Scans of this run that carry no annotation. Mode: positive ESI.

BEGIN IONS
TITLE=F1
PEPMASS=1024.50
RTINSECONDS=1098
544.3474 53
545.3221 35
547.2234 38
548.3162 46
550.3026 33
560.3053 100
563.2046 48
958.1549 58
1003.3915 71
1004.9180 64
1007.0757 40
1008.5855 59
1011.6063 35
1012.5163 40
1012.8444 49
1013.4987 40
1014.7914 40
1016.7780 57
1017.5525 50
1018.5768 35
1018.6685 40
1021.3928 38
END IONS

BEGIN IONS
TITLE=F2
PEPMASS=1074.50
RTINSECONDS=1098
548.3120 43
560.3127 72
611.2945 30
1047.5001 38
1053.6782 45
1054.5042 100
1055.6885 38
1056.5559 30
1057.6625 45
1059.3716 45
1059.7394 35
1060.6143 80
1064.3265 40
1065.5419 35
1066.4661 56
1066.6281 35
1068.5665 60
1069.6652 38
1070.6722 30
1071.4395 45
1071.6218 38
1072.5861 35
END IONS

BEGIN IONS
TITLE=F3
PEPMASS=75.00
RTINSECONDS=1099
51.0211 4
53.0021 14
53.0411 6
55.0501 6
56.0499 3
58.0679 6
59.0500 100
60.0511 13
60.0811 2
61.0345 15
62.0320 2
63.0279 3
69.0445 29
70.0629 4
72.0453 2
72.0835 6
END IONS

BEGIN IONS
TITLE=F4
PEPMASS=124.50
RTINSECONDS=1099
55.0539 7
58.0645 80
59.0493 37
59.0729 26
60.0445 8
65.0383 25
72.0810 14
73.0643 23
77.0371 12
78.0412 6
79.0549 12
81.0707 12
91.0518 20
93.0580 12
100.0780 9
107.0696 6
109.0731 8
114.0910 7
118.0863 100
119.0899 10
121.0280 14
122.0927 6
END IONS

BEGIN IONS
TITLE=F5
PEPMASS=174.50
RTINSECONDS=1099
57.0687 15
67.0527 17
73.0645 16
77.0380 15
93.0638 14
102.0901 16
107.0843 13
112.8935 13
115.0530 15
117.0676 17
121.0314 17
135.0425 19
135.1048 16
149.0239 48
151.1075 18
158.0998 18
158.1543 100
162.1141 35
163.0387 19
164.0869 15
165.0676 17
171.0988 15
END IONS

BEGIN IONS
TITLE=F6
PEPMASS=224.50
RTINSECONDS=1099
57.0701 25
73.0624 19
77.0380 22
91.0546 33
93.0710 37
95.0866 20
133.0988 21
149.0226 100
159.0620 39
163.0759 24
165.0556 30
177.1278 27
179.1055 20
193.1203 50
195.1261 18
203.1432 19
205.1560 93
206.1621 19
207.1637 29
217.1092 47
219.1730 26
220.1784 42
END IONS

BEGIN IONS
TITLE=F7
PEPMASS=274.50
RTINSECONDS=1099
57.0705 4
81.0692 3
95.0840 3
121.0298 3
149.0236 100
150.0271 7
158.1880 3
165.1285 6
183.1757 3
186.2190 3
191.0862 6
193.1215 7
201.0447 2
205.0866 8
235.1362 3
239.1637 4
247.2302 2
251.1990 3
253.2152 3
256.3013 10
270.2820 3
270.3155 5
END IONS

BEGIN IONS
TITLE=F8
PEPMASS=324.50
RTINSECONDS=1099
89.0596 21
91.0544 28
95.0853 20
98.9845 19
112.8957 26
119.0870 19
147.0794 96
151.0954 43
163.0731 47
212.2362 24
277.2146 24
279.2312 30
281.2516 25
291.2504 68
295.2256 36
304.2974 100
305.3012 21
309.2044 57
313.2356 26
316.2768 23
317.2073 41
321.2404 31
END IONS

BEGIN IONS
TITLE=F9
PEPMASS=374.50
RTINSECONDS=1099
133.0866 47
147.0755 21
149.0210 72
163.0737 100
177.1118 20
195.1194 21
229.2176 21
239.1485 21
303.2306 37
305.2455 22
321.2416 20
333.2421 22
335.2771 51
339.2546 19
343.2625 34
351.1994 21
351.2524 20
361.2665 33
365.1362 54
365.2806 28
366.2991 30
367.2269 19
END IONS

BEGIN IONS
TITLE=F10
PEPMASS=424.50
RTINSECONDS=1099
89.0582 31
133.0847 58
177.1137 41
221.1540 46
229.2123 31
279.2292 72
355.2603 30
357.2752 28
373.2754 32
375.2850 35
391.2867 45
395.2953 30
409.2975 53
410.2978 33
411.3086 51
412.3351 43
413.2861 31
414.2952 28
415.2882 30
417.2578 100
418.2693 33
419.2938 31
END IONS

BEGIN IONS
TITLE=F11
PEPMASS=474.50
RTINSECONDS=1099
184.0728 25
279.2274 18
291.2264 24
341.0139 27
363.3083 24
429.0858 23
429.3316 27
445.1194 25
447.3413 33
451.3586 70
452.3640 21
457.3110 18
459.3029 21
461.2868 100
462.2867 37
463.3237 39
464.2850 21
465.3538 66
467.2657 18
467.3557 76
468.3777 51
469.3774 21
END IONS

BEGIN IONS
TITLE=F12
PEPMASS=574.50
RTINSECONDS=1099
104.1062 12
184.0729 18
227.1998 25
489.3180 51
490.3241 14
495.3890 22
501.2358 21
512.4147 62
513.4172 23
539.3762 14
550.3346 14
551.3375 17
556.4178 16
560.3102 100
561.3115 58
562.3118 24
563.2016 34
563.3256 18
567.1376 31
569.1445 13
571.3378 12
572.3716 81
END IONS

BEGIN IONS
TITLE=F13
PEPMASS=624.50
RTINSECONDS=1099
227.1987 43
355.0668 55
356.0687 26
533.3428 48
556.4318 26
600.4350 23
605.3607 37
607.2265 85
607.3532 23
608.2408 25
609.2508 38
610.1862 93
610.3285 44
611.1811 56
611.3382 31
612.1821 43
613.1867 24
616.1712 100
616.4589 22
617.1780 56
621.3599 86
622.3660 32
END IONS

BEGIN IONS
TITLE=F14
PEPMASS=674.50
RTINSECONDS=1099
227.1971 27
391.3365 29
429.0826 26
489.3036 22
585.3729 55
616.1696 55
617.1732 24
651.2595 74
652.2608 25
652.4149 21
653.2588 35
654.1231 21
655.2844 19
657.3663 26
661.3860 22
662.4208 26
663.4202 21
664.4506 33
665.3776 100
666.3920 30
669.3765 20
671.4619 23
END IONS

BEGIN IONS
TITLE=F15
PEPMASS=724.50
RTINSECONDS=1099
133.0874 6
184.0734 21
391.3373 7
585.3813 10
586.3839 11
623.3389 10
624.3474 7
691.4714 10
692.4624 6
703.5867 7
704.5428 8
708.4931 100
709.4208 17
709.4929 45
710.4250 6
710.4931 15
712.4424 5
713.4389 6
714.4574 5
715.5169 7
718.4387 5
720.5131 7
END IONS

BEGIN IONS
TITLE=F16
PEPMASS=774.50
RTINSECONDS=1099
133.0872 5
177.1118 4
184.0737 14
277.2166 4
735.4849 11
736.4990 5
752.4328 3
752.5181 100
753.4381 10
753.5175 49
754.5098 21
755.4329 7
756.5464 9
757.4467 5
758.2136 8
758.5139 6
759.2255 8
760.2339 6
760.5292 5
765.5265 3
768.4910 3
770.5275 4
END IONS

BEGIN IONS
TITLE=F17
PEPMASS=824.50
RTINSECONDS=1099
184.0733 14
560.3096 6
800.9352 11
804.5599 14
805.5475 9
806.5670 55
807.5584 14
807.6092 9
808.5778 22
811.4350 7
811.5418 8
812.5372 9
813.3101 6
815.4706 7
816.3720 6
816.5941 8
817.4689 100
818.4810 49
819.4645 21
820.5203 36
821.5295 16
822.5439 12
END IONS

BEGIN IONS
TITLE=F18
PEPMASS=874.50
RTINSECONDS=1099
560.3176 16
577.5350 12
604.5327 13
726.4466 11
801.4268 10
850.5878 12
851.5247 12
852.4619 15
853.5230 19
854.4431 18
856.4437 11
858.4914 13
861.4923 100
862.4878 82
863.5155 23
864.4671 13
864.5356 12
865.4449 17
865.5942 15
870.5318 25
871.5281 11
872.5133 12
END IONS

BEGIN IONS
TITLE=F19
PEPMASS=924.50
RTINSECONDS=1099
470.5722 27
560.3107 47
616.1694 27
627.5297 26
810.2823 35
814.3196 30
903.4215 28
903.5084 45
905.5211 100
906.5248 41
907.2546 33
908.5233 62
910.3132 37
912.3738 26
917.4910 30
918.3861 29
919.4269 39
920.4023 34
921.4753 50
922.0054 26
922.3820 42
922.5353 47
END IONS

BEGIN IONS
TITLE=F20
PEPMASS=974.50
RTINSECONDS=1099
518.2849 34
560.3061 66
900.1978 36
902.2022 32
946.5533 29
951.3954 46
951.5027 46
951.7468 100
953.2518 33
953.7751 26
954.6401 33
956.0880 28
958.8659 52
959.9938 26
960.3459 37
962.5821 30
963.4102 26
963.5258 60
964.2924 36
966.5967 41
969.3815 28
969.5847 63
END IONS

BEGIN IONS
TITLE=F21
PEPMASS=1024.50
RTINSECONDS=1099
520.3167 38
544.3334 33
548.3117 68
560.3128 100
561.3254 80
675.1932 29
976.1522 35
1001.4775 36
1004.7384 51
1006.0479 36
1006.1565 35
1006.9999 33
1009.6412 35
1010.5639 62
1011.4774 40
1012.7205 54
1012.8417 29
1015.6677 34
1016.6899 63
1018.1356 31
1018.5977 76
1021.5120 40
END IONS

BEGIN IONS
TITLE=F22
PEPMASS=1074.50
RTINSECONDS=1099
548.3093 63
560.3152 100
563.1995 38
607.2423 39
1035.3809 34
1052.5524 41
1054.5302 34
1059.0948 54
1059.5959 41
1063.5139 57
1064.5697 56
1065.5577 35
1065.6954 39
1066.1565 61
1067.4941 39
1067.5848 44
1068.4125 35
1069.4382 55
1070.3752 35
1072.4764 46
1072.6293 46
1072.7616 31
END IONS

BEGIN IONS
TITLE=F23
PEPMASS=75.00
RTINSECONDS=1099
50.0162 2
51.0249 4
53.0021 16
53.0394 4
55.0548 2
56.0493 6
57.0360 2
58.0640 4
59.0484 100
60.0516 14
60.0822 4
61.0306 14
65.0393 3
69.0436 18
70.0640 10
72.0439 3
72.0820 3
END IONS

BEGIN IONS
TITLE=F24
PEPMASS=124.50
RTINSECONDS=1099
58.0641 51
59.0480 33
59.0709 20
65.0373 14
72.0802 21
73.0625 14
77.0358 15
79.0520 6
80.0399 5
81.0555 6
91.0522 8
93.0570 7
108.0804 5
109.0630 7
114.0914 8
115.0512 7
117.0619 7
118.0841 100
119.0850 9
120.0793 7
121.0313 12
122.0927 16
END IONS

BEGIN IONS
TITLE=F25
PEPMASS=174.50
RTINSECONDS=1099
73.0641 21
77.0388 35
81.0714 19
89.0628 19
91.0548 49
93.0686 19
103.0550 24
105.0322 22
105.0709 23
107.0506 22
107.0813 18
117.0603 23
130.0649 20
135.0454 36
147.0960 24
149.0218 43
151.0718 19
157.0848 23
158.1521 100
162.1111 29
163.0381 28
165.0744 19
END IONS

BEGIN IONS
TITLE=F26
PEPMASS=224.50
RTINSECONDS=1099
57.0698 29
69.0694 25
91.0519 21
93.0682 28
95.0845 23
121.0643 23
133.0965 25
145.0973 26
149.0225 96
159.0673 29
161.1320 21
165.0539 27
165.1275 25
177.1268 21
193.1202 42
203.1379 23
205.1557 100
206.1628 35
207.1676 24
217.1057 22
219.1773 24
220.1809 43
END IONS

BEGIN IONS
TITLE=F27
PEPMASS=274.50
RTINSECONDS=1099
57.0690 4
81.0689 3
95.0839 3
107.0730 3
121.0286 3
121.0995 3
137.0601 3
149.0228 100
150.0258 8
165.1260 11
186.2229 3
191.0844 7
193.1202 13
205.0845 7
235.1299 3
239.1621 5
247.2227 4
253.2161 4
256.2993 9
265.1725 3
270.2740 2
270.3114 6
END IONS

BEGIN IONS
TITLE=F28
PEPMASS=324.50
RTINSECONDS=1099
89.0587 32
91.0524 24
95.0836 15
98.9816 18
112.8936 19
114.8908 16
121.0987 15
133.0947 21
147.0779 70
151.0943 39
163.0751 45
212.2352 15
277.2148 21
291.2474 89
295.2243 19
303.2426 19
304.2946 100
305.1078 19
312.3267 15
313.2290 16
317.2028 17
321.2426 23
END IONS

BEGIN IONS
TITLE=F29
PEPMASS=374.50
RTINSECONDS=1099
89.0575 29
133.0852 42
149.0209 55
163.0729 100
173.1276 17
177.1102 24
195.1211 22
229.2147 16
239.1474 21
315.2372 18
321.2408 23
335.2737 78
336.2811 24
341.0908 18
343.1513 17
351.2450 19
357.2702 37
358.2099 17
363.2499 17
365.1322 31
366.2981 18
367.2557 19
END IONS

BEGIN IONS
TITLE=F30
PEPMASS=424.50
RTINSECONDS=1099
89.0599 26
133.0854 39
177.1160 25
221.1540 29
279.2338 23
283.1725 21
357.2802 21
375.2980 27
391.2903 25
393.2968 27
395.2949 23
401.2937 25
405.2559 19
407.2783 22
408.2859 24
409.2932 43
410.3027 35
411.3167 47
413.2866 36
417.2644 100
418.2748 25
419.2643 32
END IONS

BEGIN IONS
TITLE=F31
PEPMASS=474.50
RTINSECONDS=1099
104.1073 15
133.0866 21
184.0739 28
291.2326 17
341.0201 20
419.3211 17
429.0887 21
429.3338 21
437.3314 18
445.1174 28
447.3430 35
451.3583 42
457.3068 17
459.3045 16
461.2926 100
462.2923 25
463.3311 35
465.3596 60
466.3614 21
467.2784 16
467.3590 53
468.3783 37
END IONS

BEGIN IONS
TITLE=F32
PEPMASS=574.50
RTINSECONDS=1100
184.0713 17
227.2003 23
489.3164 46
495.3837 20
501.2361 21
512.4144 58
513.4125 15
539.3680 14
551.3360 17
555.3727 25
556.4111 28
557.3814 13
559.2842 13
560.3083 100
561.3134 54
562.3112 23
563.2053 34
563.3226 17
567.1426 30
571.3337 21
572.3652 71
572.4298 15
END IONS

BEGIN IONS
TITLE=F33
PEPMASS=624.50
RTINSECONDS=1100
221.0841 21
227.1986 41
355.0690 64
533.3444 81
556.4405 62
600.4284 29
605.3750 23
607.2284 90
607.3532 22
608.2354 37
609.2422 50
610.1816 100
610.3193 42
611.1817 66
611.3329 24
612.1768 49
616.1755 90
616.4550 24
617.1793 36
619.3751 22
621.3550 75
622.3631 24
END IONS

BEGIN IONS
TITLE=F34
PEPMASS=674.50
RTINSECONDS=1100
184.0736 14
355.0696 18
391.3340 20
429.0934 15
489.3015 23
577.3737 31
585.3750 66
586.3836 20
600.4686 14
616.1807 47
617.1772 21
651.2567 67
652.2725 16
652.4058 13
655.3105 31
660.4918 18
662.4434 13
663.4056 14
664.4574 38
665.3873 100
666.3942 34
671.4559 23
END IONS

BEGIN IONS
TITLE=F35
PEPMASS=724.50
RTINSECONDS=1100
133.0850 4
184.0736 13
277.2159 4
585.3768 8
586.3796 7
623.3398 8
624.3370 4
684.3442 3
691.4620 11
692.4698 7
701.3829 7
703.5624 4
707.4018 4
708.4902 100
709.3986 14
709.4926 41
710.4614 18
711.4222 8
713.4395 4
715.4924 6
718.3439 4
718.4991 4
END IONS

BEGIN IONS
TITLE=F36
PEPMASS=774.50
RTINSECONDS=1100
133.0864 5
184.0749 15
277.2166 5
735.5034 8
736.5164 4
752.2992 5
752.5181 100
753.4365 5
753.5190 54
754.5192 17
755.4379 6
756.5483 7
757.5514 7
758.2219 6
758.5761 4
759.2497 12
759.5114 4
760.2332 5
760.5669 5
761.4512 4
770.4891 5
771.5387 4
END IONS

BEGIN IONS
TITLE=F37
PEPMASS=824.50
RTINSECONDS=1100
184.0695 21
560.3204 7
674.4521 9
803.4705 8
804.5509 8
805.4344 8
805.5625 11
806.4352 9
806.5659 59
807.5612 37
808.5784 10
811.4138 8
811.5074 13
812.4304 9
812.5243 11
816.5836 7
817.4625 100
817.5962 11
818.4620 78
819.4687 28
820.5375 50
821.5238 27
END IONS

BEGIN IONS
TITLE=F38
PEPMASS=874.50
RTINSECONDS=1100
560.3087 13
577.5311 9
664.4172 9
671.4387 12
678.4203 13
850.5069 9
850.5795 16
851.4791 15
854.5654 12
856.3445 9
856.5626 20
859.3433 19
861.5054 100
862.4522 26
862.4988 43
863.4931 42
864.4927 15
866.5293 11
867.5584 10
868.4707 11
871.5159 13
872.5309 15
END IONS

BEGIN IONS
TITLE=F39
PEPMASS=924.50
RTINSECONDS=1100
560.3107 63
563.2004 33
588.4874 38
591.2520 27
692.3679 40
694.3778 52
868.2489 39
901.5202 28
902.4635 30
905.5252 100
906.5057 28
906.5454 46
908.2502 37
908.4971 31
908.5686 38
911.4996 28
912.5799 32
918.5867 28
918.9719 32
920.9423 32
922.0128 94
922.8332 28
END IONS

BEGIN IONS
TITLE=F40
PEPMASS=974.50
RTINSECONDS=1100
522.3506 43
560.3192 100
616.1516 42
616.1826 42
617.1955 55
768.3136 48
832.3818 41
951.5555 54
953.4872 44
954.0848 39
957.5295 83
958.1492 59
959.5618 54
960.5056 84
961.4921 50
962.6277 52
964.2943 45
965.3561 60
965.5549 52
967.4683 69
969.2373 54
970.4028 49
END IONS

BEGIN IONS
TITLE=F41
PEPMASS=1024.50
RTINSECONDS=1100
548.3056 69
560.3110 100
562.3162 37
563.2108 45
964.0782 34
1002.5817 40
1003.3778 45
1004.4338 40
1005.3784 38
1006.3861 40
1007.6633 50
1009.4387 48
1010.7095 40
1011.5836 53
1012.3857 35
1017.4738 38
1018.0364 35
1018.5997 40
1019.4112 50
1021.6584 35
1022.3537 56
1022.5797 79
END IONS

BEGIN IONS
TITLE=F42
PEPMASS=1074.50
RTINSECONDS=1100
549.3285 36
560.3026 67
609.2565 33
1039.3835 33
1050.5361 27
1050.8474 27
1051.8854 53
1052.4755 33
1053.3575 42
1055.4591 50
1056.4338 53
1057.6823 61
1058.6453 39
1060.4463 39
1062.6240 100
1063.5205 50
1064.5616 50
1064.5984 28
1065.5262 25
1066.6250 72
1067.4512 25
1069.5052 33
END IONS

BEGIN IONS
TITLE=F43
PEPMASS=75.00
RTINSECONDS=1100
51.0249 6
52.0244 3
53.0016 17
53.0402 9
58.0275 2
58.0646 8
59.0496 100
60.0523 11
60.0812 3
61.0293 16
65.0376 4
69.0465 22
70.0627 16
72.0447 3
72.0812 4
END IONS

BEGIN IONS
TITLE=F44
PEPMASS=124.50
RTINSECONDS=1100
58.0643 38
59.0483 27
59.0709 16
65.0377 12
67.0473 5
70.0643 5
72.0788 13
73.0634 11
77.0395 7
91.0527 12
93.0336 6
93.0535 7
106.0612 5
107.0679 11
108.0780 16
109.0734 6
114.0909 12
117.0721 9
118.0860 100
119.0872 10
121.0274 15
122.0951 13
END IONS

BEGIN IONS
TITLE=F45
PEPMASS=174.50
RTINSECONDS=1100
55.0545 12
69.0699 12
102.0925 18
105.0348 13
107.0512 19
111.0849 13
112.8962 13
115.0529 14
129.0716 13
130.0693 13
133.0688 20
135.0452 32
135.1098 20
145.0710 16
149.0234 39
158.0945 14
158.1547 100
159.1581 14
162.1117 29
163.0392 20
163.1214 13
165.0703 14
END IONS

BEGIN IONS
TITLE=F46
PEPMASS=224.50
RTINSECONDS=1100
55.0543 20
57.0697 27
73.0644 18
89.0593 18
91.0546 21
93.0689 18
133.0984 20
145.1053 18
149.0243 96
159.0655 24
165.0552 18
165.1297 22
177.0551 24
193.1221 45
201.1329 20
203.0629 19
205.1590 100
206.1637 24
217.1100 28
219.1680 18
220.1835 37
222.1160 23
END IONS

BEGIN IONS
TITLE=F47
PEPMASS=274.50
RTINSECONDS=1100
57.0691 4
121.0296 3
137.0595 3
149.0234 100
150.0268 12
165.1271 11
189.1608 3
191.0838 5
193.1224 14
194.1266 3
201.0471 3
205.0861 7
207.1381 2
235.1365 5
239.1651 6
247.2225 4
249.1751 3
253.2187 4
256.3033 7
259.2108 2
267.1643 3
270.3193 4
END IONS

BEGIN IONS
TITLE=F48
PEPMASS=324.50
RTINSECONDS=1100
89.0596 23
91.0541 18
112.8959 23
119.0837 17
133.0885 32
147.0812 64
151.0958 50
163.0747 37
177.1332 16
277.2149 21
279.2281 22
291.2506 100
292.2477 38
304.2971 79
305.3011 25
309.1964 30
309.2458 23
313.2372 27
315.2253 16
316.2866 18
317.2157 22
321.2415 19
END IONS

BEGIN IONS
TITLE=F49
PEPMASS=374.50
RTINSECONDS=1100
89.0593 30
133.0862 42
147.0782 15
149.0233 62
163.0738 78
177.1097 20
195.1211 25
229.2146 14
239.1482 19
303.2268 16
317.2381 14
321.2415 17
335.2777 100
336.2798 31
343.2645 18
345.2580 14
353.2670 18
357.2755 35
363.3004 14
365.1356 41
365.2059 16
371.2279 15
END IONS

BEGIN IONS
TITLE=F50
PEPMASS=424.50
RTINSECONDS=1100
89.0599 18
133.0859 33
161.1313 20
177.1148 17
221.1529 32
279.2335 22
357.2776 18
373.2767 18
375.2924 27
391.2832 18
393.3041 24
401.1942 19
401.2910 25
407.2872 17
409.2363 17
409.2922 18
410.2968 16
411.3116 35
417.2616 100
418.2680 30
419.2778 26
421.2393 24
END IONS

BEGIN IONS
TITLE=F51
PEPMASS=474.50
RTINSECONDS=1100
133.0866 25
184.0733 30
279.2319 17
291.2334 21
341.0142 26
401.2914 17
429.0839 16
429.3334 27
445.1170 28
447.3453 23
451.3574 43
459.3000 19
461.2879 100
462.2978 39
463.2899 17
463.3415 21
464.2993 18
465.2668 19
465.3559 69
466.3571 23
467.3566 60
468.3725 41
END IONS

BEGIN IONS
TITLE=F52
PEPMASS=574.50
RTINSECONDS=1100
184.0728 12
227.1999 18
489.3169 38
490.3258 12
495.3857 26
501.2362 15
512.4128 72
513.4164 23
539.3849 18
555.3652 19
556.4185 37
557.4039 19
559.2815 14
560.3099 100
561.3137 45
562.3107 24
563.2042 30
563.3265 22
565.3486 12
567.1467 24
571.3395 32
572.3696 88
END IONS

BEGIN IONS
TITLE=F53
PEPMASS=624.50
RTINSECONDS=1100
227.2016 43
355.0686 50
533.3452 71
534.3490 25
556.4378 65
557.4415 27
583.4058 24
600.4308 30
605.3614 47
607.2311 85
607.3625 22
608.2356 25
609.2496 36
610.1874 95
610.3268 58
611.1846 59
611.3362 35
612.1804 40
616.1770 100
617.1786 51
621.3635 80
622.3696 31
END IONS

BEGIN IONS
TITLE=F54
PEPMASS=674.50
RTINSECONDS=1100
184.0723 20
227.2030 21
391.3358 40
429.0869 20
489.3093 35
577.3677 40
578.3741 21
585.3766 75
586.3832 23
600.4703 26
616.1679 46
651.2595 72
652.2722 28
653.2773 37
655.3002 20
661.4136 18
663.4305 20
664.4576 54
665.3870 100
665.4565 30
666.3904 49
667.3879 42
END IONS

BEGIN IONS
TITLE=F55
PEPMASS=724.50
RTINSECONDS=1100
133.0848 3
184.0732 12
277.2112 4
585.3754 8
586.3839 9
623.3321 7
624.3264 3
691.4664 10
692.4645 5
701.3778 7
705.3655 4
708.4868 100
709.4003 6
709.4880 46
710.4153 8
710.4839 17
711.4155 4
711.4949 4
712.4282 4
714.4532 3
721.3311 4
724.4989 4
END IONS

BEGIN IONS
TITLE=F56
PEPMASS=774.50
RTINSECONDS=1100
177.1115 4
184.0722 19
277.2180 4
641.2220 3
735.4782 10
736.4741 6
751.3950 5
752.5132 100
753.5080 58
754.5039 17
755.5226 3
756.5447 12
757.5510 4
758.2257 10
758.5253 5
759.2413 11
760.2205 5
760.5881 6
761.4246 3
766.4958 3
772.4398 3
772.5399 6
END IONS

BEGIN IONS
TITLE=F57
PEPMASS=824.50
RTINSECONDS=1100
184.0731 9
560.2983 7
785.4867 8
801.4822 8
801.5771 6
802.5054 6
804.5470 17
805.5328 9
806.5585 70
807.5640 37
808.4531 6
808.5594 14
809.5833 7
810.5839 6
811.5138 9
812.5305 13
816.4337 7
817.4708 100
818.4705 41
819.4714 28
820.5082 39
821.5416 14
END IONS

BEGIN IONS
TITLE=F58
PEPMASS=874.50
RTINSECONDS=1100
560.3163 17
577.5206 8
578.5157 10
604.4717 11
660.4262 8
811.4562 10
850.4766 10
850.7794 7
852.5316 15
854.5166 7
855.4682 13
856.5824 9
858.5593 13
859.3599 7
860.6222 9
861.4973 100
862.5039 41
863.4929 21
864.5199 10
868.5135 20
870.5044 17
872.1915 8
END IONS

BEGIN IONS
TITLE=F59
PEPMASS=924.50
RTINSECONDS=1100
560.3177 13
706.1356 16
798.3156 23
824.2698 11
826.2601 17
900.6895 18
901.7069 17
902.8660 21
904.6293 24
905.5137 100
906.2614 20
906.4673 12
906.5268 14
906.8865 16
907.5257 23
908.4641 18
909.5434 19
912.6395 21
914.5699 16
917.4171 17
921.5167 16
921.9997 20
END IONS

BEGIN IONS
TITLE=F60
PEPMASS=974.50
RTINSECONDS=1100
501.2426 42
548.3087 39
560.3109 66
616.1768 58
900.1979 39
951.5478 54
955.6024 58
957.4019 47
957.6315 54
958.1722 54
959.3658 40
962.6046 54
963.5302 43
964.1868 100
964.3489 43
964.5833 47
965.5402 43
965.6105 43
966.4036 63
968.6494 77
970.1213 41
972.7419 41
END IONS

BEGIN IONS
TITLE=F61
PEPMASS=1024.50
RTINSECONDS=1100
548.3112 44
560.3070 82
960.1359 54
1001.5243 100
1003.3912 47
1003.5312 50
1005.6185 65
1006.6262 43
1007.4661 56
1008.1879 50
1008.4525 81
1008.6052 84
1008.8472 56
1009.6189 93
1011.5083 57
1013.3107 44
1014.4943 44
1015.5040 50
1019.5127 50
1020.4271 50
1020.6497 44
1021.3917 44
END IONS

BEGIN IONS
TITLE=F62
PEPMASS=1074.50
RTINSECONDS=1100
520.3328 38
548.3051 68
560.3120 100
608.2147 33
1051.5369 69
1052.4320 37
1053.5758 48
1056.6018 35
1056.8530 48
1057.5984 43
1058.4617 43
1058.5432 40
1058.7411 35
1059.2372 48
1060.6599 48
1061.6055 43
1062.4779 37
1063.5251 54
1066.7515 43
1069.2574 38
1069.4136 56
1070.4353 43
END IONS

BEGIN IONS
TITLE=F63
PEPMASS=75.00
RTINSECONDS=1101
53.0008 17
53.0377 7
54.0032 2
59.0475 100
60.0444 7
60.0785 8
61.0325 11
65.0372 4
69.0431 22
70.0623 5
73.0622 3
END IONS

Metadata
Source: Homo sapiens
MS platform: TripleTOF 5600+
Study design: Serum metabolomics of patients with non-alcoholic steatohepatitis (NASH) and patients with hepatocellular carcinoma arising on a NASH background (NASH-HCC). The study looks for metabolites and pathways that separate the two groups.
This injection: clinical group: NASH with hepatocellular carcinoma; method: SWATH positive mode; material: serum
Data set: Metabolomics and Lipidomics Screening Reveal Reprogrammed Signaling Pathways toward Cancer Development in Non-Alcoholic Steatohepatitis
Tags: NASH, HCC, Cancer, Metabolomics
